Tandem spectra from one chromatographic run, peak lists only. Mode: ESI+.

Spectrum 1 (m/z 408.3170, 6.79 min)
large: 337.2572 / 355.2680 / 373.2788. medium: 81.0711 / 93.0713 / 95.0870 / 105.0715 / 107.0871 / 109.1028 / 119.0874 / 121.1032 / 133.1033 / 135.1191 / 145.1035 / 147.1188 / 157.1036 / 159.1192 / 161.1348 / 171.1194 / 199.1508 / 213.1666 / 319.2469 / 408.3164. small: 173.1353 / 185.1347 / 211.1516 / 227.1819 / 309.2605.

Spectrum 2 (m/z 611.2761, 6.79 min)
large: 126.0239 / 335.2415 / 460.2582 / 478.2690 / 496.2811 / 514.2911. medium: 55.0553 / 95.0871 / 107.0872 / 157.1035 / 159.1190 / 169.1034 / 171.1197 / 183.1203 / 185.1356 / 197.1356 / 199.1507 / 208.0674 / 209.1353 / 211.1512 / 223.1516 / 225.1669 / 227.1464 / 235.1514 / 253.1627 / 317.2314 / 353.2529 / 531.3178.

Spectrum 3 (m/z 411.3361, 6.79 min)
large: 357.2837 / 358.2870. medium: 67.0553 / 81.0711 / 93.0713 / 95.0870 / 105.0716 / 107.0872 / 109.1029 / 119.0875 / 121.1030 / 133.1032 / 135.1189 / 147.1191 / 149.1347 / 161.1351 / 215.1825 / 339.2723 / 340.2765. small: 79.0554 / 82.0745 / 83.0867 / 96.0903 / 136.1222 / 145.1034 / 175.1510 / 216.1856 / 247.1722.

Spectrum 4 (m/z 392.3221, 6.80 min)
large: 357.2839. medium: 67.0554 / 81.0711 / 93.0713 / 95.0869 / 105.0715 / 107.0872 / 109.1030 / 119.0873 / 121.1030 / 133.1033 / 135.1188 / 145.1034 / 147.1191 / 149.1349 / 161.1349 / 215.1825 / 310.2660 / 339.2730 / 356.2711. small: 79.0554 / 159.1195 / 163.1508 / 175.1511 / 221.1564 / 243.2146 / 247.1729 / 374.2822.

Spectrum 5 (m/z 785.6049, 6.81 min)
large: 357.2838. medium: 67.0553 / 81.0711 / 93.0713 / 95.0870 / 105.0715 / 107.0871 / 109.1028 / 119.0873 / 121.1030 / 133.1032 / 135.1189 / 147.1190 / 149.1347 / 161.1349 / 215.1825 / 339.2730. small: 159.1192 / 163.1505 / 175.1508 / 195.1411 / 201.1668 / 221.1568 / 243.2141 / 247.1730 / 321.2624 / 358.2869 / 375.2951.

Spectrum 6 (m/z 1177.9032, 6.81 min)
large: 357.2837. medium: 81.0711 / 93.0713 / 95.0870 / 105.0715 / 107.0871 / 109.1029 / 121.1031 / 133.1033 / 135.1188 / 147.1190 / 149.1348 / 161.1350 / 215.1825 / 221.1570 / 339.2728 / 375.2946. small: 67.0553 / 119.0874 / 163.1503 / 175.1509 / 195.1407 / 201.1668 / 229.1983 / 247.1728 / 261.1887 / 275.2047 / 321.2629.

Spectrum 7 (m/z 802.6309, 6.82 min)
large: 357.2838. medium: 81.0711 / 93.0714 / 95.0869 / 105.0715 / 107.0872 / 109.1028 / 119.0873 / 121.1030 / 133.1033 / 135.1189 / 147.1190 / 149.1348 / 161.1349 / 175.1506 / 215.1825 / 247.1730 / 339.2730 / 375.2946 / 410.3324. small: 67.0553 / 163.1505 / 189.1665 / 195.1407 / 201.1668 / 221.1568 / 243.2142 / 321.2614.

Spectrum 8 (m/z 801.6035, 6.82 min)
large: 355.2684 / 357.2838 / 373.2790. medium: 81.0711 / 93.0713 / 95.0870 / 105.0715 / 107.0871 / 109.1028 / 119.0875 / 121.1031 / 133.1032 / 135.1188 / 145.1035 / 147.1191 / 149.1348 / 159.1191 / 161.1349 / 201.1668 / 215.1826 / 247.1729 / 309.2614 / 339.2727 / 356.2729 / 375.2943 / 391.2896 / 392.2928 / 410.3319.

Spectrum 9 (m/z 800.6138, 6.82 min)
large: 145.1034 / 309.2615 / 355.2685 / 357.2840 / 373.2788 / 391.2899. medium: 81.0713 / 91.0556 / 93.0712 / 95.0870 / 105.0714 / 107.0871 / 109.1029 / 119.0875 / 121.1030 / 133.1033 / 135.1190 / 147.1188 / 149.1346 / 159.1193 / 161.1355 / 185.1354 / 199.1507 / 201.1669 / 213.1669 / 215.1822 / 337.2573 / 408.3170.

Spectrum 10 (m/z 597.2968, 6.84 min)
large: 126.0240 / 464.2899. medium: 81.0711 / 93.0715 / 95.0871 / 105.0715 / 107.0872 / 119.0873 / 121.1031 / 133.1034 / 135.1189 / 145.1034 / 147.1192 / 149.1354 / 161.1351 / 175.1507 / 177.1299 / 201.1673 / 208.0671 / 215.1818 / 321.2620 / 339.2737 / 482.3003. small: 67.0553 / 85.0660 / 109.1031 / 159.1193 / 189.1670.

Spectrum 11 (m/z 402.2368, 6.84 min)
large: 67.0554 / 81.0711 / 93.0713 / 95.0870 / 126.0240 / 277.2204 / 402.2363. medium: 55.0554 / 69.0710 / 79.0554 / 83.0868 / 91.0557 / 105.0716 / 107.0872 / 109.1028 / 115.0883 / 119.0877 / 121.1032 / 131.0872 / 133.1030 / 135.1193 / 149.1351. small: 70.0663 / 123.1185 / 145.1037 / 147.1188 / 249.2251 / 259.2097.

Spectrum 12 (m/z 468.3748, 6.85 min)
large: 86.0978 / 104.1086 / 125.0018 / 184.0762. medium: 60.0819 / 71.0741 / 397.3159 / 415.3266 / 450.3049. small: 57.0710 / 67.0554 / 69.0710 / 71.0867 / 81.0711 / 85.1024 / 95.0870 / 98.9858 / 105.0715 / 107.0872 / 109.1028 / 119.0871 / 121.1031 / 133.1033 / 145.1035 / 147.1189 / 159.1195 / 161.1351 / 285.2467.

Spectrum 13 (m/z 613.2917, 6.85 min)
large: 126.0239 / 337.2570 / 462.2738 / 480.2847 / 498.2956. medium: 81.0711 / 93.0713 / 95.0870 / 105.0716 / 107.0872 / 119.0875 / 131.0876 / 133.1031 / 145.1034 / 157.1037 / 159.1192 / 171.1196 / 183.1194 / 185.1352 / 199.1515 / 208.0672 / 209.1356 / 211.1515 / 213.1673 / 227.1465 / 227.1817 / 319.2462 / 516.3063.

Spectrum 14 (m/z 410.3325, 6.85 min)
large: 357.2838. medium: 81.0712 / 93.0713 / 95.0870 / 105.0714 / 107.0872 / 109.1028 / 119.0875 / 121.1032 / 133.1033 / 135.1188 / 147.1192 / 149.1348 / 161.1349 / 215.1827 / 339.2731. small: 67.0552 / 79.0555 / 159.1197 / 163.1506 / 175.1506 / 189.1666 / 195.1410 / 221.1565 / 243.2145 / 247.1731 / 261.1896 / 321.2624.

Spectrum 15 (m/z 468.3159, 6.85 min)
large: 86.0977 / 104.1086 / 125.0018 / 184.0761 / 468.3152. medium: 60.0819 / 415.3267 / 450.3043. small: 57.0710 / 69.0709 / 71.0741 / 71.0866 / 81.0712 / 85.1025 / 95.0871 / 98.9856 / 109.1028 / 285.2466 / 397.3152.

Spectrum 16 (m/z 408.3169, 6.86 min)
large: 337.2576 / 355.2682 / 373.2788. medium: 67.0554 / 81.0711 / 93.0714 / 95.0869 / 105.0714 / 107.0873 / 109.1028 / 119.0874 / 121.1031 / 133.1032 / 145.1034 / 147.1192 / 149.0987 / 157.1038 / 159.1194 / 161.1348 / 171.1195 / 185.1353 / 199.1518 / 213.1670 / 227.1815 / 309.2620 / 319.2454 / 391.2896 / 408.3167.

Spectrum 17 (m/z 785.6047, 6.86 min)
large: 357.2838. medium: 67.0554 / 81.0711 / 93.0713 / 95.0870 / 105.0714 / 107.0872 / 109.1029 / 119.0874 / 121.1031 / 133.1032 / 135.1189 / 147.1190 / 149.1347 / 161.1350 / 175.1508 / 215.1828 / 339.2728. small: 159.1194 / 163.1505 / 189.1663 / 195.1407 / 201.1670 / 221.1571 / 229.1989 / 247.1722 / 321.2627 / 375.2938.

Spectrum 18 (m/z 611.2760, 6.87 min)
large: 126.0239 / 335.2420 / 460.2584 / 478.2690 / 496.2808 / 514.2913. medium: 55.0554 / 93.0712 / 108.0130 / 119.0875 / 157.1037 / 159.1192 / 169.1038 / 183.1204 / 185.1357 / 197.1356 / 199.1507 / 208.0668 / 209.1353 / 211.1516 / 223.1515 / 225.1674 / 227.1471 / 235.1518 / 253.1631 / 317.2313 / 353.2520 / 531.3170.

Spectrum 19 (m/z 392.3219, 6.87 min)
large: 357.2838. medium: 55.0554 / 57.0709 / 67.0553 / 69.0710 / 81.0711 / 93.0714 / 95.0870 / 105.0715 / 107.0871 / 109.1029 / 119.0873 / 121.1031 / 131.0878 / 133.1034 / 135.1187 / 145.1035 / 146.1069 / 147.1190 / 149.1350 / 161.1349 / 215.1824 / 309.2616 / 310.2658 / 339.2740 / 355.2689 / 356.2707 / 374.2828.

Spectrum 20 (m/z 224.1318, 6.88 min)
large: 79.0554 / 93.0713 / 165.0572 / 224.1315. medium: 58.0662 / 60.0819 / 91.0556 / 113.9654 / 119.0511 / 121.0666 / 141.9605 / 159.9715 / 200.9753. small: 53.0398 / 56.9433 / 72.9382 / 73.9514 / 77.0395 / 90.9486 / 95.0506 / 97.9701 / 103.0558 / 105.0461 / 114.9501 / 131.9763 / 155.9772 / 156.9852 / 177.9595.

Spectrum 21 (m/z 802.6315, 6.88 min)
large: 357.2838. medium: 81.0711 / 93.0713 / 95.0870 / 105.0714 / 107.0872 / 109.1029 / 119.0874 / 121.1031 / 133.1033 / 135.1189 / 147.1190 / 149.1348 / 161.1351 / 175.1508 / 195.1408 / 215.1826 / 221.1568 / 247.1726 / 339.2729 / 375.2945 / 410.3322. small: 67.0553 / 145.1036 / 163.1505 / 243.2144 / 261.1886 / 321.2628.

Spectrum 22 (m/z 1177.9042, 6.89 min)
large: 357.2838. medium: 79.0554 / 81.0711 / 93.0713 / 95.0870 / 105.0715 / 107.0871 / 109.1027 / 119.0872 / 121.1030 / 133.1032 / 135.1189 / 147.1186 / 149.1347 / 161.1344 / 163.1505 / 175.1508 / 215.1828 / 339.2740 / 375.2947. small: 67.0553 / 145.1034 / 159.1190 / 187.1519 / 189.1661 / 221.1564 / 247.1729 / 321.2632.

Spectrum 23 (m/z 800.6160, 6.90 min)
large: 145.1035 / 309.2624 / 355.2683 / 357.2848 / 373.2789 / 391.2897. medium: 81.0711 / 93.0714 / 95.0870 / 105.0715 / 107.0874 / 109.1030 / 119.0874 / 121.1030 / 133.1034 / 135.1188 / 147.1190 / 149.1348 / 159.1194 / 161.1345 / 175.1505 / 199.1509 / 201.1667 / 213.1673 / 215.1825 / 337.2583 / 408.3167 / 410.3318.

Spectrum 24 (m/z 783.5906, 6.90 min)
large: 145.1035 / 309.2623 / 355.2682 / 357.2846 / 373.2790 / 391.2896. medium: 67.0553 / 81.0712 / 93.0712 / 95.0868 / 105.0715 / 107.0872 / 109.1032 / 119.0875 / 121.1030 / 126.0243 / 133.1029 / 135.1189 / 147.1191 / 149.1348 / 159.1196 / 161.1346 / 199.1508 / 201.1673 / 213.1672 / 215.1830 / 327.2732 / 337.2567.

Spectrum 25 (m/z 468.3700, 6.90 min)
large: 86.0978 / 104.1087 / 184.0763. medium: 60.0819 / 125.0019 / 397.3161 / 415.3271 / 450.3047. small: 57.0711 / 69.0710 / 71.0741 / 71.0866 / 81.0712 / 93.0713 / 95.0872 / 97.1028 / 98.9859 / 105.0714 / 107.0872 / 109.1029 / 119.0875 / 121.1033 / 145.1038 / 147.1193 / 159.1189 / 161.1351 / 258.1146 / 285.2471.

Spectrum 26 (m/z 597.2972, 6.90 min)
large: 126.0239 / 464.2898. medium: 81.0713 / 93.0714 / 95.0872 / 105.0716 / 107.0872 / 109.1028 / 119.0876 / 121.1033 / 133.1034 / 145.1036 / 147.1192 / 149.1349 / 159.1198 / 161.1357 / 175.1511 / 201.1670 / 208.0670 / 215.1826 / 321.2598 / 339.2737 / 482.2990. small: 67.0554 / 79.0554 / 91.0556 / 108.0132 / 135.1189.

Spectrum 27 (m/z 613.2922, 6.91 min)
large: 126.0239 / 337.2570 / 462.2739 / 480.2845 / 498.2956. medium: 81.0710 / 93.0712 / 95.0870 / 105.0714 / 107.0871 / 119.0874 / 133.1031 / 145.1034 / 147.1189 / 157.1033 / 159.1192 / 171.1196 / 183.1196 / 185.1352 / 199.1509 / 208.0669 / 209.1356 / 211.1516 / 213.1668 / 227.1464 / 227.1817 / 319.2465 / 516.3062.

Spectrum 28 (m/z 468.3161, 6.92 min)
large: 86.0977 / 104.1086 / 125.0018 / 184.0762 / 468.3152. medium: 60.0819 / 397.3158 / 415.3264 / 450.3049. small: 55.0554 / 57.0710 / 67.0554 / 69.0710 / 71.0740 / 71.0866 / 81.0711 / 93.0714 / 95.0869 / 98.9857 / 105.0715 / 107.0871 / 109.1030 / 119.0873 / 121.1032 / 145.1033 / 147.1190 / 159.1193 / 285.2467.

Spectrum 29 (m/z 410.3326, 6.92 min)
large: 357.2837. medium: 67.0554 / 81.0711 / 93.0713 / 95.0870 / 105.0715 / 107.0872 / 109.1029 / 119.0874 / 121.1031 / 133.1032 / 135.1187 / 147.1190 / 149.1346 / 161.1349 / 175.1510 / 215.1827 / 339.2726. small: 83.0868 / 145.1031 / 163.1502 / 195.1409 / 201.1668 / 221.1570 / 243.2149 / 247.1726 / 321.2617 / 375.2922.

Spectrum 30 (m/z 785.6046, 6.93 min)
large: 357.2838. medium: 67.0553 / 81.0711 / 93.0713 / 95.0870 / 105.0715 / 107.0872 / 109.1029 / 119.0874 / 121.1031 / 133.1033 / 135.1188 / 147.1190 / 149.1347 / 161.1350 / 175.1506 / 215.1827 / 247.1730 / 321.2623 / 339.2727. small: 79.0554 / 145.1035 / 159.1192 / 163.1505 / 195.1409 / 201.1667 / 221.1569 / 229.1982.

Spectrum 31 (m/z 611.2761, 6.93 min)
large: 126.0239 / 335.2415 / 460.2575 / 478.2691 / 496.2801 / 514.2911. medium: 55.0553 / 81.0710 / 93.0713 / 95.0869 / 143.0876 / 157.1036 / 159.1194 / 169.1039 / 183.1195 / 185.1352 / 197.1355 / 199.1515 / 208.0667 / 209.1354 / 211.1512 / 225.1674 / 227.1461 / 235.1508 / 253.1626 / 317.2306 / 353.2520 / 531.3187.

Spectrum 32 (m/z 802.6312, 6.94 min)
large: 357.2838. medium: 81.0711 / 95.0869 / 107.0872 / 109.1030 / 121.1030 / 135.1189 / 147.1191 / 149.1349 / 161.1350 / 215.1827 / 339.2728 / 375.2945 / 410.3321. small: 93.0714 / 105.0714 / 119.0874 / 133.1031 / 163.1507 / 175.1507 / 195.1411 / 201.1674 / 221.1567 / 229.1986 / 243.2145 / 247.1733 / 275.2054 / 321.2624.

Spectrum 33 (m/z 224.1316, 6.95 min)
large: 93.0713 / 113.9654 / 165.0572 / 224.1315. medium: 56.9434 / 58.0662 / 60.0819 / 79.0554 / 91.0556 / 95.0504 / 97.9701 / 119.0511 / 121.0668 / 131.9765 / 141.9609 / 155.9770 / 159.9718. small: 53.0397 / 72.9382 / 102.9493 / 103.0555 / 105.0464 / 114.9499 / 118.9446 / 132.9610 / 137.9667 / 177.9591 / 200.9756.

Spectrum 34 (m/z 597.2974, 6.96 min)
large: 126.0240 / 464.2897. medium: 81.0712 / 93.0711 / 95.0867 / 105.0716 / 107.0871 / 109.1029 / 119.0874 / 121.1027 / 131.0879 / 133.1033 / 135.1188 / 147.1192 / 149.1349 / 159.1191 / 161.1343 / 175.1511 / 201.1671 / 208.0673 / 215.1822 / 339.2743 / 482.3004. small: 67.0553 / 85.0661 / 177.1307 / 321.2616 / 430.3211.

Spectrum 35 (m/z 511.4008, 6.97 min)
large: 75.0275 / 430.3197 / 448.3308 / 466.3416. medium: 55.0553 / 67.0553 / 69.0710 / 72.0817 / 81.0711 / 92.0543 / 93.0712 / 95.0867 / 105.0717 / 107.0872 / 109.1027 / 119.0874 / 121.1031 / 131.0874 / 133.1032 / 135.1190 / 159.1197 / 161.1348 / 187.1508 / 215.1819 / 227.1830 / 339.2733 / 475.3497 / 476.3506.

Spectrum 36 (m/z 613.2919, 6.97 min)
large: 126.0239 / 337.2574 / 462.2739 / 480.2847 / 498.2957. medium: 81.0711 / 95.0869 / 105.0715 / 107.0872 / 119.0874 / 131.0876 / 133.1034 / 145.1033 / 147.1189 / 157.1036 / 159.1192 / 171.1193 / 183.1196 / 185.1353 / 199.1508 / 208.0668 / 209.1356 / 211.1509 / 213.1675 / 227.1467 / 227.1822 / 319.2468 / 516.3065.

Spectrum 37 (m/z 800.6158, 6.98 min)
large: 145.1034 / 309.2622 / 355.2687 / 357.2841 / 373.2787 / 391.2896. medium: 81.0711 / 93.0712 / 95.0870 / 105.0715 / 107.0871 / 109.1028 / 119.0872 / 131.0875 / 133.1032 / 135.1188 / 147.1190 / 149.1348 / 159.1196 / 161.1349 / 199.1514 / 201.1671 / 213.1678 / 215.1824 / 337.2561 / 408.3174 / 410.3311. small: 319.2482.

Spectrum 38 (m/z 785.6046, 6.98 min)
large: 357.2838. medium: 81.0711 / 93.0713 / 95.0869 / 105.0714 / 107.0871 / 109.1029 / 119.0873 / 121.1031 / 133.1032 / 135.1189 / 147.1190 / 149.1348 / 161.1349 / 215.1827 / 339.2728. small: 67.0553 / 163.1507 / 175.1507 / 189.1663 / 195.1408 / 221.1569 / 229.1986 / 243.2141 / 247.1726 / 261.1885 / 321.2620 / 375.2945.

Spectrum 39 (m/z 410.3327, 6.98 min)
large: 357.2836. medium: 67.0553 / 81.0711 / 93.0713 / 95.0870 / 105.0715 / 107.0871 / 109.1030 / 119.0872 / 121.1031 / 133.1032 / 135.1188 / 147.1194 / 149.1347 / 161.1349 / 215.1828 / 339.2724. small: 145.1030 / 163.1508 / 175.1509 / 189.1662 / 195.1409 / 201.1671 / 221.1564 / 229.1983 / 243.2148 / 247.1730 / 375.2918.

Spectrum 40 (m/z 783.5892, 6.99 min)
large: 145.1035 / 309.2623 / 355.2682 / 373.2788 / 391.2901. medium: 67.0553 / 81.0710 / 83.0869 / 93.0714 / 95.0870 / 105.0715 / 107.0871 / 109.1029 / 119.0872 / 121.1030 / 133.1031 / 135.1185 / 147.1190 / 149.1351 / 159.1191 / 161.1348 / 187.1506 / 199.1509 / 201.1664 / 213.1666 / 215.1833 / 337.2552 / 357.2835.

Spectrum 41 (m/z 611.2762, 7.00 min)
large: 126.0239 / 335.2418 / 460.2581 / 478.2695 / 514.2911. medium: 55.0553 / 93.0714 / 95.0868 / 119.0875 / 143.0879 / 145.1036 / 157.1041 / 169.1035 / 171.1195 / 183.1199 / 185.1358 / 197.1352 / 199.1509 / 208.0669 / 209.1353 / 225.1671 / 227.1464 / 235.1520 / 253.1619 / 317.2317 / 353.2530 / 496.2792 / 531.3187.

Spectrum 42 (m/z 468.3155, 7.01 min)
large: 86.0977 / 104.1086 / 184.0762 / 468.3151. medium: 60.0819 / 125.0018 / 397.3143 / 415.3258 / 450.3036. small: 57.0711 / 67.0553 / 69.0710 / 71.0742 / 71.0864 / 75.0273 / 77.0232 / 81.0710 / 93.0715 / 95.0869 / 98.9857 / 105.0715 / 107.0866 / 121.1030 / 133.1030 / 145.1032 / 147.1188 / 431.3240 / 432.3228.

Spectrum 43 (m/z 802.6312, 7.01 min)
large: 357.2837. medium: 81.0711 / 95.0869 / 107.0871 / 109.1030 / 121.1029 / 133.1031 / 135.1188 / 147.1190 / 215.1823 / 339.2738 / 375.2943 / 410.3321. small: 93.0714 / 119.0873 / 145.1033 / 149.1348 / 161.1350 / 175.1512 / 195.1410 / 221.1571 / 229.1976 / 247.1720 / 261.1894 / 321.2613 / 358.2889 / 391.2898 / 392.2936.

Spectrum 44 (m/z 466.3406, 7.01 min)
large: 75.0275 / 430.3201. medium: 81.0711 / 92.0541 / 93.0714 / 95.0871 / 105.0716 / 107.0872 / 109.1029 / 119.0874 / 121.1030 / 133.1033 / 135.1189 / 145.1037 / 147.1190 / 159.1194 / 161.1350 / 215.1830 / 339.2734 / 395.3000 / 413.3120 / 448.3313. small: 67.0554 / 91.0556 / 171.1197 / 173.1343 / 174.0975 / 321.2642.

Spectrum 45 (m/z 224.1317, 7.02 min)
large: 93.0713 / 113.9654 / 165.0572 / 224.1314. medium: 56.9433 / 58.0662 / 60.0819 / 72.9382 / 79.0554 / 91.0557 / 105.0463 / 119.0509 / 121.0665 / 131.9764 / 141.9608 / 155.9773 / 159.9717 / 177.9591 / 200.9753. small: 53.0396 / 77.0396 / 90.9491 / 95.0505 / 97.9703 / 100.1086 / 103.0557 / 114.9498 / 156.9843.

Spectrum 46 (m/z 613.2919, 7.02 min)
large: 126.0239 / 337.2574 / 462.2741 / 480.2850 / 498.2958. medium: 81.0711 / 93.0714 / 95.0870 / 105.0715 / 107.0872 / 109.1031 / 119.0875 / 133.1033 / 145.1036 / 157.1037 / 159.1193 / 171.1194 / 183.1193 / 185.1351 / 199.1513 / 208.0673 / 209.1356 / 211.1517 / 213.1674 / 227.1467 / 227.1821 / 319.2466 / 516.3063.

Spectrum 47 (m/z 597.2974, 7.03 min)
large: 126.0239 / 464.2899. medium: 81.0709 / 95.0869 / 105.0715 / 107.0873 / 119.0875 / 121.1033 / 133.1033 / 135.1188 / 147.1194 / 149.1349 / 159.1193 / 161.1348 / 201.1668 / 208.0673 / 215.1833 / 339.2717 / 482.3003. small: 67.0554 / 93.0715 / 109.1033 / 131.0876 / 145.1039 / 175.1512 / 177.1300 / 187.1513 / 321.2628.

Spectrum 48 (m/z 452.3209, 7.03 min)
large: 86.0977 / 104.1086 / 125.0018 / 184.0762 / 452.3200. medium: 57.0346 / 60.0819 / 62.0612 / 69.0710 / 71.0741 / 81.0712 / 98.9855 / 181.0287 / 240.1032 / 311.2620. small: 55.0552 / 57.0709 / 58.0661 / 67.0554 / 83.0867 / 93.0712 / 95.0868 / 97.1026 / 109.1027 / 121.1033 / 165.0929 / 279.8543 / 427.1667.

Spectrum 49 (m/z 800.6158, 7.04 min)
large: 145.1034 / 309.2617 / 355.2681 / 373.2791 / 391.2900. medium: 81.0711 / 93.0713 / 95.0870 / 105.0716 / 107.0870 / 109.1029 / 119.0871 / 121.1032 / 131.0879 / 133.1032 / 147.1191 / 149.1346 / 159.1191 / 161.1349 / 163.1504 / 199.1512 / 201.1669 / 213.1664 / 215.1826 / 319.2453 / 337.2575 / 357.2847 / 408.3161.

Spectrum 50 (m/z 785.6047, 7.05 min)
large: 357.2838. medium: 67.0553 / 81.0711 / 93.0713 / 95.0870 / 105.0714 / 107.0871 / 109.1028 / 119.0873 / 121.1031 / 133.1033 / 135.1189 / 147.1191 / 149.1348 / 161.1349 / 215.1828 / 339.2729. small: 83.0867 / 163.1505 / 175.1506 / 189.1664 / 195.1409 / 201.1669 / 221.1562 / 243.2142 / 247.1729 / 321.2623 / 375.2949.

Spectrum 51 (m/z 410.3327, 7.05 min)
large: 357.2838. medium: 55.0553 / 67.0552 / 81.0711 / 93.0713 / 95.0870 / 105.0715 / 107.0870 / 109.1030 / 119.0872 / 121.1030 / 133.1033 / 135.1189 / 147.1192 / 149.1349 / 161.1354 / 215.1828 / 221.1573 / 238.2565 / 247.1730 / 339.2731 / 364.2331 / 375.2885. small: 79.0554 / 175.1508 / 195.1410 / 201.1666 / 392.2265.

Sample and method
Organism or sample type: Mus musculus
MS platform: Q Exactive
Project: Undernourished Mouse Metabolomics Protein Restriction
